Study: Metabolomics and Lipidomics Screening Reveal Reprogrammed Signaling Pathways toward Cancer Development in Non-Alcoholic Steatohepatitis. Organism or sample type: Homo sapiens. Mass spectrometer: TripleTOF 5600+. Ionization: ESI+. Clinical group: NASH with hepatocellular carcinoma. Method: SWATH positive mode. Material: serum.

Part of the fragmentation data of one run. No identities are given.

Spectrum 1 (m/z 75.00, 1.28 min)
(59.0486 999);
(61.0301 289);
(60.0499 258);
(70.0669 190);
(69.0429 158);
(53.0016 157);
(58.9970 138);
(55.0533 123);
(56.0513 116);
(72.0820 81);
(53.0375 78);
(64.0133 76);
(51.0217 68);
(66.0429 58);
(56.9656 45);
(67.0232 39);
(56.0237 35)

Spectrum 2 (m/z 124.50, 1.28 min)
(80.9468 999);
(84.0791 302);
(90.9752 272);
(82.9442 257);
(70.0644 192);
(64.0150 186);
(116.0697 52);
(56.0488 45);
(68.9806 42);
(59.0474 37);
(93.0618 32);
(84.0406 31);
(85.0843 31)

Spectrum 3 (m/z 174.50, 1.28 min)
(80.9483 999);
(90.9772 824);
(82.9452 501);
(110.0717 170);
(84.0822 119);
(157.0826 118);
(171.1002 109);
(138.9073 105);
(96.9218 103);
(156.0778 88);
(169.0939 82);
(95.0602 72);
(170.0927 71);
(120.0049 67);
(155.0759 62);
(158.9654 62);
(149.0224 57);
(70.0658 57);
(130.0883 55);
(164.9237 51);
(96.0697 49);
(82.0547 49)

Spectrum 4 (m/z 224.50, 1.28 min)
(80.9463 999);
(90.9749 702);
(82.9436 384);
(158.9628 253);
(96.9197 160);
(203.0531 105);
(191.0753 88);
(164.9199 83);
(177.0605 75);
(98.9174 70);
(200.0394 70);
(202.0686 51);
(205.0924 49);
(205.1576 46);
(106.9485 45);
(120.0020 45);
(148.9335 42);
(150.0128 36)

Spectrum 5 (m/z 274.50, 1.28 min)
(80.9475 999);
(82.9447 341);
(216.9225 338);
(90.9764 316);
(158.9637 228);
(226.9513 200);
(206.8928 180);
(218.9193 145);
(96.9217 126);
(208.8910 110);
(149.0232 97);
(191.0772 91);
(164.9188 86);
(200.0389 68);
(196.8642 66);
(138.9053 65);
(221.0171 64);
(198.8615 62);
(150.0134 58);
(232.8988 55);
(140.9029 45);
(222.8749 40)

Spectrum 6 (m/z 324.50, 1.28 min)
(80.9458 999);
(216.9216 712);
(82.9428 327);
(218.9190 323);
(191.0765 320);
(206.8926 313);
(90.9750 289);
(208.8894 206);
(301.1399 203);
(96.9201 153);
(280.0889 138);
(158.9621 127);
(177.0601 126);
(164.9194 125);
(226.9510 125);
(198.8609 115);
(200.0417 107);
(196.8634 102);
(256.8154 77);
(232.8978 76);
(150.0115 70);
(222.8681 66)

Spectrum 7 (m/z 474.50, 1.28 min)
(216.9224 999);
(226.9512 536);
(218.9200 408);
(206.8941 292);
(158.9643 254);
(208.8911 199);
(80.9477 189);
(232.8980 151);
(90.9766 147);
(256.8212 140);
(352.8984 137);
(264.8520 129);
(266.8496 127);
(342.8680 126);
(198.8617 119);
(392.7969 111);
(254.8245 107);
(191.0769 106);
(400.8284 102);
(402.8253 100);
(82.9450 99);
(467.1026 93)

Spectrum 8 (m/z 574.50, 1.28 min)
(216.9227 999);
(226.9518 565);
(218.9199 322);
(206.8946 257);
(158.9642 214);
(392.7953 208);
(232.8976 190);
(264.8535 187);
(256.8207 185);
(208.8915 170);
(400.8293 164);
(266.8507 162);
(254.8253 158);
(390.8002 153);
(382.7683 144);
(402.8244 128);
(450.7567 125);
(460.7827 119);
(80.9472 101);
(394.7938 98);
(196.8647 96);
(198.8625 95)

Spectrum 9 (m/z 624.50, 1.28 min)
(216.9229 999);
(226.9526 778);
(218.9206 360);
(232.8976 278);
(158.9645 218);
(206.8944 206);
(392.7965 199);
(256.8203 183);
(382.7703 182);
(400.8287 171);
(402.8248 169);
(410.8581 168);
(266.8504 163);
(254.8248 161);
(352.8999 153);
(264.8524 150);
(208.8918 144);
(390.8027 139);
(508.7134 129);
(412.8563 127);
(518.7462 122);
(384.7643 115)

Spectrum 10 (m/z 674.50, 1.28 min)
(216.9223 999);
(226.9517 745);
(218.9195 371);
(400.8274 270);
(232.8975 260);
(402.8258 254);
(410.8570 246);
(528.7721 203);
(392.7957 198);
(158.9630 192);
(412.8554 186);
(206.8938 175);
(654.7184 168);
(538.8041 165);
(526.7744 157);
(536.8087 157);
(656.7172 150);
(664.7490 149);
(390.7979 146);
(662.7534 140);
(518.7414 137);
(342.8687 134)

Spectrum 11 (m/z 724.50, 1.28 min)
(216.9233 999);
(226.9526 725);
(218.9210 327);
(232.8975 226);
(586.7312 223);
(402.8260 221);
(722.7050 221);
(400.8296 220);
(392.7953 219);
(712.6771 215);
(390.8015 209);
(596.7613 184);
(410.8585 177);
(714.6739 174);
(704.6483 170);
(720.7036 167);
(158.9649 161);
(576.7048 153);
(382.7675 150);
(588.7240 149);
(518.7426 147);
(578.6992 147)

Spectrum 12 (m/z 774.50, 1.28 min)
(226.9524 999);
(216.9231 990);
(770.6317 465);
(772.6339 443);
(760.6035 357);
(218.9206 346);
(392.7970 339);
(762.6063 331);
(232.8978 305);
(654.7202 303);
(390.7992 301);
(400.8279 283);
(768.6323 281);
(402.8256 279);
(646.6874 277);
(634.6609 266);
(758.6072 252);
(518.7447 252);
(764.6024 248);
(644.6902 247);
(752.5746 245);
(576.7012 241)

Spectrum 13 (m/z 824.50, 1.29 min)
(226.9528 999);
(216.9233 899);
(810.5330 508);
(818.5689 501);
(820.5701 455);
(808.5354 438);
(822.5670 436);
(812.5373 431);
(802.5057 400);
(218.9207 350);
(816.5556 330);
(232.8980 297);
(814.5192 287);
(806.5092 286);
(712.6790 277);
(704.6429 268);
(770.6395 264);
(760.6052 257);
(762.5992 253);
(576.6981 248);
(804.4968 248);
(714.6727 244)

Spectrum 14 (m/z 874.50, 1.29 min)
(226.9524 999);
(216.9233 762);
(858.6747 364);
(856.6559 322);
(864.5998 297);
(852.6280 290);
(218.9198 280);
(802.4998 252);
(850.6403 251);
(812.5238 250);
(800.4980 242);
(810.5276 238);
(232.8974 236);
(818.5657 228);
(828.5926 214);
(820.5629 212);
(830.5980 205);
(854.5854 205);
(808.5287 190);
(158.9638 186);
(861.6115 185);
(853.6309 184)

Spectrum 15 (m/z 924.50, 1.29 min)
(226.9519 999);
(216.9229 785);
(906.5976 568);
(914.5949 543);
(916.6202 512);
(908.6065 473);
(904.5826 460);
(912.5729 453);
(920.5936 433);
(910.5999 410);
(918.6373 382);
(900.5765 371);
(902.5706 360);
(808.5327 354);
(812.5281 327);
(922.5758 325);
(802.5008 312);
(907.6056 297);
(800.5021 290);
(232.8983 286);
(804.4901 277);
(810.5295 272)

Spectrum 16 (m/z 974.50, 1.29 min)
(226.9528 999);
(216.9236 718);
(964.5622 604);
(966.5680 569);
(962.5280 559);
(956.5456 531);
(954.5485 528);
(958.5370 450);
(970.5492 444);
(960.5279 432);
(952.5421 429);
(972.5530 427);
(968.5609 411);
(838.6190 299);
(965.5580 294);
(969.5455 294);
(957.5343 283);
(830.5880 283);
(828.5859 283);
(967.5653 271);
(232.8988 265);
(961.5674 263)

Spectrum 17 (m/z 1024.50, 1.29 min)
(226.9536 999);
(216.9246 662);
(1014.4984 638);
(1004.4764 636);
(1022.5233 617);
(1008.5304 531);
(1012.4949 526);
(1018.4988 525);
(1016.4918 510);
(1020.5046 452);
(1003.5396 343);
(1010.5005 342);
(1002.4767 324);
(1007.5120 319);
(1009.5449 316);
(1005.5483 306);
(1019.5313 290);
(232.8981 287);
(1017.5307 274);
(1006.5720 254);
(1000.5800 251);
(1021.5138 247)

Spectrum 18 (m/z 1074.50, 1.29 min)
(226.9517 999);
(1070.4619 660);
(1062.4435 650);
(216.9231 629);
(1072.4591 548);
(1064.4614 543);
(1058.5114 451);
(1056.4833 408);
(1061.5188 391);
(1052.5117 377);
(1057.5033 374);
(1054.4902 372);
(1066.4850 370);
(1051.4976 365);
(1053.5233 344);
(1063.5286 338);
(1055.4877 334);
(232.8961 332);
(1065.5043 294);
(1060.4625 278);
(802.4965 265);
(1069.5182 265)

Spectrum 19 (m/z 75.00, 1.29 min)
(59.0499 999);
(64.0164 319);
(53.0027 187);
(71.0736 180);
(72.0814 132);
(56.0479 127);
(61.0323 111);
(70.0653 94);
(67.5221 93);
(69.0466 71);
(65.0387 69);
(60.0413 65);
(54.0053 62);
(53.0404 62);
(58.0666 33)

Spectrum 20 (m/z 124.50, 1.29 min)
(80.9456 999);
(82.9431 391);
(90.9747 312);
(84.0787 269);
(64.0143 193);
(70.0637 184);
(116.0668 55);
(84.0422 54);
(56.0482 51);
(59.0476 42);
(72.0801 37);
(91.0497 36);
(68.9807 33);
(67.0548 32)

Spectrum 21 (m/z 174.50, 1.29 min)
(80.9480 999);
(90.9771 547);
(82.9453 468);
(110.0720 177);
(84.0812 161);
(156.0784 89);
(130.0882 88);
(70.0652 68);
(83.0602 67);
(138.9061 63);
(170.0947 62);
(171.1008 60);
(140.9043 59);
(96.9226 55);
(157.0862 48);
(161.1297 47);
(169.0954 43);
(95.0611 41);
(93.0443 41);
(139.0886 40);
(158.9684 39);
(155.0763 38)

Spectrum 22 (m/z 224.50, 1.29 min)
(80.9462 999);
(90.9750 560);
(82.9431 345);
(158.9633 200);
(96.9205 132);
(203.0523 81);
(164.9199 59);
(177.0599 57);
(98.9178 54);
(205.0934 50);
(191.0405 49);
(202.0690 47);
(191.0755 44);
(106.9480 38);
(200.0420 37);
(120.0022 35);
(205.1590 31);
(219.0858 31)

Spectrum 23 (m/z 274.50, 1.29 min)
(80.9476 999);
(221.0194 463);
(82.9447 415);
(216.9236 413);
(90.9767 398);
(158.9648 221);
(206.8947 217);
(208.8919 179);
(96.9219 175);
(226.9534 172);
(218.9212 169);
(104.1074 128);
(149.0242 128);
(164.9220 126);
(200.0412 115);
(191.0771 115);
(138.9069 109);
(150.0154 97);
(198.8629 89);
(191.0414 73);
(140.9038 72);
(196.8664 65)

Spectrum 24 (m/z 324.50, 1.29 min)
(80.9472 999);
(280.0923 717);
(216.9224 696);
(221.0180 371);
(82.9446 351);
(206.8929 345);
(218.9195 329);
(90.9766 260);
(208.8911 250);
(301.1413 215);
(191.0431 207);
(191.0765 190);
(96.9215 166);
(196.8646 146);
(200.0396 130);
(226.9521 122);
(198.8620 122);
(164.9202 104);
(222.8721 97);
(158.9633 97);
(256.8208 91);
(232.8976 90)

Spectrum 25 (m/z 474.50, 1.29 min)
(216.9235 999);
(226.9534 458);
(218.9204 392);
(206.8949 306);
(208.8915 218);
(158.9647 215);
(80.9473 208);
(256.8217 205);
(232.8981 176);
(266.8509 170);
(198.8626 141);
(254.8245 137);
(90.9766 133);
(352.9000 120);
(342.8707 120);
(196.8666 118);
(392.7984 116);
(264.8549 111);
(400.8311 110);
(402.8254 105);
(467.1060 104);
(82.9450 102)

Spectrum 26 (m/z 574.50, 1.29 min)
(216.9227 999);
(226.9517 515);
(218.9200 343);
(206.8946 314);
(256.8206 243);
(232.8965 216);
(392.7956 212);
(208.8912 200);
(254.8243 184);
(158.9643 181);
(264.8529 178);
(266.8504 172);
(382.7676 161);
(390.8003 159);
(400.8273 150);
(402.8257 136);
(450.7563 135);
(460.7856 130);
(258.8182 126);
(394.7924 123);
(80.9470 121);
(198.8626 105)

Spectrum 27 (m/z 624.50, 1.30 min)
(216.9243 999);
(226.9532 712);
(218.9215 344);
(232.8987 287);
(256.8233 273);
(206.8950 259);
(254.8257 238);
(158.9649 237);
(392.7997 235);
(382.7695 231);
(264.8545 216);
(266.8521 196);
(508.7175 188);
(402.8273 183);
(208.8920 171);
(390.8020 168);
(400.8296 168);
(384.7663 158);
(410.8606 151);
(380.7704 150);
(510.7128 143);
(258.8192 140)

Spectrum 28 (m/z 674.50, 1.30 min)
(216.9237 999);
(226.9531 665);
(218.9210 355);
(232.8984 292);
(400.8315 239);
(402.8285 230);
(392.7976 222);
(206.8953 209);
(410.8592 201);
(390.8011 190);
(158.9655 177);
(528.7739 172);
(654.7217 161);
(256.8219 155);
(266.8512 155);
(264.8542 149);
(208.8910 148);
(412.8572 148);
(662.7441 146);
(254.8253 143);
(536.8054 143);
(538.8019 140)

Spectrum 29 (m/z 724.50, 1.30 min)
(216.9236 999);
(226.9527 652);
(218.9205 337);
(392.7980 308);
(232.8974 247);
(722.7016 245);
(400.8277 234);
(402.8260 215);
(712.6753 213);
(576.7015 195);
(586.7283 192);
(714.6724 187);
(206.8937 186);
(382.7693 181);
(390.8010 181);
(710.6727 179);
(578.6998 171);
(518.7411 168);
(158.9649 164);
(704.6391 164);
(266.8503 162);
(264.8537 162)

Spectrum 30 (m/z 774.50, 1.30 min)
(216.9222 999);
(226.9510 784);
(770.6339 494);
(772.6313 423);
(762.6035 388);
(392.7943 358);
(760.6090 352);
(218.9188 330);
(644.6907 291);
(232.8960 278);
(768.6350 275);
(764.5974 274);
(518.7405 267);
(400.8266 263);
(390.7984 250);
(402.8236 241);
(636.6547 240);
(758.6037 240);
(752.5732 240);
(634.6600 236);
(382.7654 232);
(754.5673 228)

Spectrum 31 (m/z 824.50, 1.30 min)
(216.9229 999);
(226.9513 901);
(810.5280 572);
(822.5519 539);
(802.5068 532);
(808.5388 500);
(820.5655 494);
(818.5652 477);
(812.5260 469);
(814.5250 461);
(804.4906 391);
(218.9203 380);
(806.4857 378);
(800.4960 339);
(232.8970 332);
(712.6782 309);
(762.5969 309);
(576.7022 307);
(770.6340 301);
(760.6036 294);
(694.6138 289);
(566.6688 288)

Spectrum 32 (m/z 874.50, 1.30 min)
(226.9522 999);
(216.9232 928);
(812.5318 420);
(800.5057 395);
(802.5031 388);
(810.5378 379);
(850.6431 354);
(232.8973 334);
(820.5670 323);
(852.6435 317);
(218.9199 312);
(808.5347 312);
(792.4702 288);
(822.5607 279);
(858.6648 274);
(872.5970 273);
(762.5969 263);
(870.5806 262);
(798.5048 262);
(760.6062 261);
(864.6002 257);
(863.5704 253)

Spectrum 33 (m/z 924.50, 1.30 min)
(226.9533 999);
(216.9240 925);
(906.6068 646);
(904.5753 589);
(800.5098 571);
(910.5925 562);
(908.6068 522);
(914.5854 505);
(912.5635 503);
(810.5341 491);
(802.5048 470);
(808.5314 469);
(922.5737 464);
(812.5313 457);
(920.5993 450);
(798.5034 443);
(902.5577 403);
(903.5668 370);
(792.4738 360);
(900.5758 351);
(804.4962 342);
(915.5439 338)

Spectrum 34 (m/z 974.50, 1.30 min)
(226.9531 999);
(216.9238 801);
(956.5359 748);
(964.5636 719);
(954.5446 708);
(958.5314 666);
(966.5688 636);
(952.5134 602);
(968.5640 560);
(960.5388 551);
(953.5456 493);
(970.5488 492);
(972.5583 421);
(962.5285 420);
(955.5328 383);
(232.8978 355);
(965.5219 330);
(830.5827 310);
(838.6209 309);
(951.5295 308);
(828.5933 299);
(826.5622 290)

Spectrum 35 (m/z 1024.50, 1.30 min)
(226.9522 999);
(1014.5006 963);
(216.9229 888);
(1012.4908 796);
(1004.4968 794);
(1016.4890 779);
(1002.4675 741);
(1022.5082 710);
(1006.4583 708);
(1018.4816 679);
(1008.4612 633);
(1020.4946 581);
(1010.4813 522);
(1013.4891 479);
(1015.5162 425);
(1017.5088 385);
(810.5169 376);
(1003.5225 359);
(812.5172 342);
(1009.5205 342);
(818.5391 316);
(232.8979 314)

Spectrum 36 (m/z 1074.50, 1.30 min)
(226.9513 999);
(1060.4415 939);
(1064.4364 921);
(1052.4650 860);
(1056.4541 818);
(1062.4453 793);
(1072.4651 754);
(1066.4163 669);
(216.9222 659);
(1068.4426 604);
(1054.4133 591);
(1058.4746 580);
(1061.4763 560);
(1069.4850 526);
(1051.4742 523);
(802.4998 520);
(1057.4888 500);
(1055.4955 477);
(1070.4480 468);
(810.5320 441);
(1063.4755 426);
(1053.4777 410)

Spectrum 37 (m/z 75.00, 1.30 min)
(59.0488 999);
(70.0670 198);
(56.0506 169);
(64.0149 154);
(53.0373 124);
(72.0820 95);
(53.0029 82);
(51.0191 73);
(62.0260 71);
(54.0084 66);
(61.0275 54);
(55.0534 33)

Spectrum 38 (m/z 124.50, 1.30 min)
(80.9472 999);
(82.9444 325);
(90.9756 217);
(84.0805 215);
(70.0653 146);
(64.0151 145);
(84.0446 74);
(56.0490 63);
(91.0530 30)

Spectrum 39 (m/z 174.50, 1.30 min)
(80.9482 999);
(90.9774 502);
(82.9452 453);
(110.0719 206);
(84.0808 149);
(70.0653 128);
(156.0787 92);
(130.0866 79);
(96.9213 73);
(157.0870 72);
(138.9067 70);
(83.0605 66);
(93.0439 63);
(155.0732 57);
(170.0942 51);
(151.0482 41);
(140.9051 40);
(120.0049 38);
(82.0534 36);
(56.0513 36);
(171.0976 36);
(95.0606 35)

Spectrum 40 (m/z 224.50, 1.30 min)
(80.9477 999);
(90.9768 611);
(82.9450 387);
(158.9651 212);
(96.9218 186);
(203.0542 163);
(219.0835 144);
(191.0411 107);
(98.9193 78);
(177.0627 70);
(164.9229 64);
(191.0765 50);
(202.0687 43);
(106.9514 43);
(218.0896 42);
(120.0041 33);
(138.9061 33);
(216.9227 31);
(148.9344 30);
(200.0418 30)

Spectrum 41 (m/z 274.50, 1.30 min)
(80.9476 999);
(221.0195 710);
(82.9450 394);
(104.1074 304);
(90.9766 296);
(216.9236 223);
(96.9218 179);
(206.8940 148);
(158.9647 132);
(208.8932 109);
(191.0430 98);
(226.9508 92);
(164.9218 91);
(86.0966 90);
(219.0851 89);
(138.9072 88);
(200.0420 82);
(218.9209 75);
(140.9039 74);
(236.9933 72);
(150.0146 71);
(198.8624 65)

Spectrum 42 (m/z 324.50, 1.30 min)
(280.0917 999);
(80.9467 830);
(221.0193 743);
(216.9222 528);
(82.9441 311);
(206.8935 281);
(218.9197 245);
(191.0414 234);
(90.9759 203);
(208.8903 190);
(281.0973 181);
(96.9211 160);
(301.1412 149);
(191.0757 132);
(196.8638 126);
(104.1066 122);
(198.8623 118);
(226.9513 90);
(198.9765 87);
(158.9645 79);
(232.8960 78);
(200.0397 76)

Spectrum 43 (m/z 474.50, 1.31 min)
(216.9218 999);
(226.9518 450);
(218.9195 420);
(206.8921 348);
(256.8196 280);
(208.8907 233);
(80.9462 215);
(232.8976 213);
(158.9625 209);
(198.8616 184);
(266.8497 182);
(254.8230 177);
(280.0926 162);
(264.8527 157);
(392.7971 145);
(467.1026 140);
(90.9755 137);
(191.0396 135);
(258.8172 128);
(400.8257 116);
(390.7977 115);
(342.8701 114)

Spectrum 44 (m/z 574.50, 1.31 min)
(216.9224 999);
(226.9515 406);
(218.9201 345);
(206.8929 333);
(256.8192 269);
(208.8910 237);
(392.7966 233);
(264.8515 219);
(254.8231 217);
(266.8494 215);
(232.8968 201);
(390.7986 185);
(382.7657 168);
(258.8181 165);
(450.7548 157);
(158.9630 156);
(400.8274 142);
(198.8615 139);
(402.8267 137);
(191.0404 133);
(460.7839 125);
(80.9470 124)

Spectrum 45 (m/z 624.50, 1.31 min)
(216.9225 999);
(226.9513 593);
(218.9197 362);
(256.8206 323);
(232.8975 312);
(206.8936 261);
(254.8224 246);
(392.7949 238);
(382.7671 226);
(264.8525 203);
(266.8485 203);
(508.7121 197);
(208.8907 182);
(158.9640 179);
(390.7971 178);
(384.7657 165);
(258.8179 163);
(380.7697 150);
(510.7103 147);
(498.6828 141);
(402.8229 139);
(191.0407 138)

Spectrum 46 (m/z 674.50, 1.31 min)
(216.9228 999);
(226.9518 601);
(218.9197 331);
(232.8978 257);
(400.8268 226);
(402.8245 213);
(392.7973 210);
(206.8942 199);
(528.7715 186);
(256.8220 173);
(390.7992 167);
(654.7141 157);
(158.9642 156);
(254.8239 155);
(410.8542 151);
(526.7753 139);
(191.0405 137);
(664.7430 136);
(518.7418 135);
(266.8497 135);
(440.7254 134);
(382.7689 133)

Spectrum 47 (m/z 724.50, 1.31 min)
(216.9222 999);
(226.9512 648);
(218.9195 333);
(712.6721 293);
(232.8960 288);
(392.7953 277);
(402.8250 238);
(704.6429 224);
(586.7310 223);
(714.6759 222);
(400.8271 209);
(702.6482 201);
(206.8928 200);
(390.7992 190);
(576.7005 183);
(450.7561 183);
(722.7050 177);
(716.6685 170);
(578.6951 168);
(382.7649 167);
(596.7574 161);
(508.7126 160)

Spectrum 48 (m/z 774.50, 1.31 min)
(216.9215 999);
(226.9498 732);
(770.6292 471);
(772.6282 440);
(762.6072 404);
(752.5748 363);
(760.6035 359);
(392.7933 359);
(764.5964 318);
(232.8959 317);
(218.9193 316);
(768.6209 308);
(636.6549 297);
(654.7125 291);
(390.7968 279);
(508.7139 277);
(400.8280 276);
(644.6838 269);
(766.5886 268);
(518.7411 262);
(758.5940 261);
(382.7665 247)

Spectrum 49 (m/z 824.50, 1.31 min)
(216.9207 999);
(226.9500 730);
(820.5611 632);
(810.5350 618);
(802.4987 577);
(812.5272 547);
(816.5269 539);
(808.5271 526);
(814.5099 520);
(822.5547 509);
(804.4891 502);
(818.5611 469);
(806.4988 420);
(694.6140 373);
(800.5046 354);
(218.9177 342);
(770.6279 326);
(692.6107 325);
(702.6426 310);
(232.8950 306);
(508.7099 293);
(762.6000 285)

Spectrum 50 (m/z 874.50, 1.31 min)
(216.9229 999);
(226.9514 861);
(802.5043 528);
(858.5882 500);
(810.5303 410);
(790.4720 401);
(800.4944 398);
(812.5314 395);
(792.4724 393);
(820.5536 390);
(760.5997 375);
(864.5849 373);
(866.5663 367);
(816.4852 356);
(798.5044 355);
(808.5286 342);
(232.8970 341);
(822.5574 340);
(796.4512 333);
(828.5595 332);
(804.4958 332);
(818.5516 331)

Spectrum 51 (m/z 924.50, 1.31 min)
(226.9515 999);
(216.9223 994);
(800.5035 682);
(810.5319 681);
(812.5234 660);
(902.5467 645);
(802.5032 641);
(916.5856 622);
(906.6093 617);
(910.5928 602);
(904.5638 559);
(908.6005 556);
(912.5701 549);
(804.4893 532);
(918.5798 513);
(914.5518 487);
(790.4766 487);
(922.5641 479);
(798.4921 478);
(808.5301 447);
(792.4725 445);
(796.4423 445)

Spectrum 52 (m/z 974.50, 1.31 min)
(226.9508 999);
(216.9220 955);
(958.5274 878);
(956.5225 871);
(954.5297 811);
(960.5184 769);
(966.5398 764);
(962.5044 734);
(952.4956 723);
(964.5580 698);
(970.5265 655);
(968.5532 563);
(828.5775 479);
(965.5229 457);
(790.4816 454);
(782.4459 437);
(963.5258 435);
(792.4696 421);
(961.5201 420);
(972.5542 415);
(794.4564 410);
(955.5287 405)

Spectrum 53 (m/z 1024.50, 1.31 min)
(1002.4744 999);
(1014.4904 948);
(1016.4753 937);
(226.9501 923);
(1012.4909 860);
(216.9205 848);
(1018.4816 822);
(1004.4787 765);
(1006.4567 765);
(1022.5040 719);
(1008.4612 708);
(1010.4630 691);
(1020.5065 659);
(1013.4770 615);
(1017.4596 516);
(1011.4742 490);
(800.4965 434);
(812.5211 414);
(820.5586 407);
(1009.4847 400);
(782.4407 396);
(1021.5116 385)

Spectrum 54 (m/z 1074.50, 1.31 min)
(1064.4327 999);
(1062.4254 978);
(1060.4688 946);
(1072.4597 843);
(1052.4347 815);
(226.9509 793);
(1070.4342 694);
(1054.4099 682);
(1058.4020 636);
(216.9216 565);
(1068.4250 554);
(802.4889 518);
(1056.4036 502);
(1066.4119 455);
(800.5020 452);
(1051.4441 448);
(1055.4623 420);
(810.5331 413);
(1069.4703 379);
(1061.4490 361);
(798.4865 351);
(790.4743 345)

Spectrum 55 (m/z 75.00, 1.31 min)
(59.0470 999);
(60.0444 329);
(72.0751 303);
(52.9986 259);
(64.0144 237);
(70.0600 148);
(67.0197 145);
(56.0500 134);
(53.0377 129);
(51.0224 84);
(71.0724 50);
(65.0368 48);
(62.5219 47);
(62.0204 47)

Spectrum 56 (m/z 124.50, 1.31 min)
(80.9480 999);
(82.9450 347);
(90.9770 217);
(64.0159 160);
(84.0818 160);
(70.0659 101);
(84.0440 86);
(104.1071 41);
(59.0503 38);
(56.0497 32)

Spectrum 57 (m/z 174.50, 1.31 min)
(80.9480 999);
(82.9453 421);
(90.9772 369);
(70.0655 255);
(110.0714 137);
(130.0886 121);
(84.0808 107);
(138.9079 70);
(156.0778 54);
(96.9220 53);
(171.1019 52);
(140.9060 51);
(83.0607 51);
(116.0714 50);
(170.0952 42);
(60.0561 40);
(137.0665 40);
(93.0450 38);
(95.0609 36);
(96.0686 36);
(157.0899 35);
(151.0480 32)

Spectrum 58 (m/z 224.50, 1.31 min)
(80.9473 999);
(90.9764 542);
(82.9449 393);
(203.0526 347);
(219.0824 241);
(96.9218 197);
(158.9626 172);
(191.0400 136);
(159.0507 103);
(177.0601 93);
(98.9186 77);
(164.9193 63);
(202.0688 59);
(191.0754 41);
(205.1568 40);
(218.0886 38);
(200.0413 37);
(150.0143 35);
(120.0026 33);
(106.9493 32);
(204.0560 31)

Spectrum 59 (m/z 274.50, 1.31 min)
(80.9459 999);
(221.0176 781);
(82.9430 320);
(104.1050 280);
(216.9215 261);
(90.9749 200);
(206.8931 183);
(96.9197 152);
(158.9623 115);
(219.0824 108);
(226.9497 105);
(208.8898 100);
(236.9906 97);
(222.0213 91);
(218.9202 87);
(191.0390 84);
(138.9045 79);
(86.0951 70);
(196.8638 68);
(258.1094 66);
(149.0226 62);
(150.0109 60)

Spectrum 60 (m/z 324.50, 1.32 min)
(280.0905 999);
(221.0179 844);
(80.9462 577);
(216.9221 455);
(206.8929 264);
(191.0396 259);
(82.9438 214);
(281.0939 208);
(218.9198 205);
(208.8903 172);
(104.1060 160);
(90.9751 151);
(96.9203 124);
(301.1399 124);
(222.0224 106);
(196.8636 104);
(198.9738 94);
(198.8628 86);
(191.0716 79);
(256.8187 76);
(203.0516 75);
(232.8956 67)
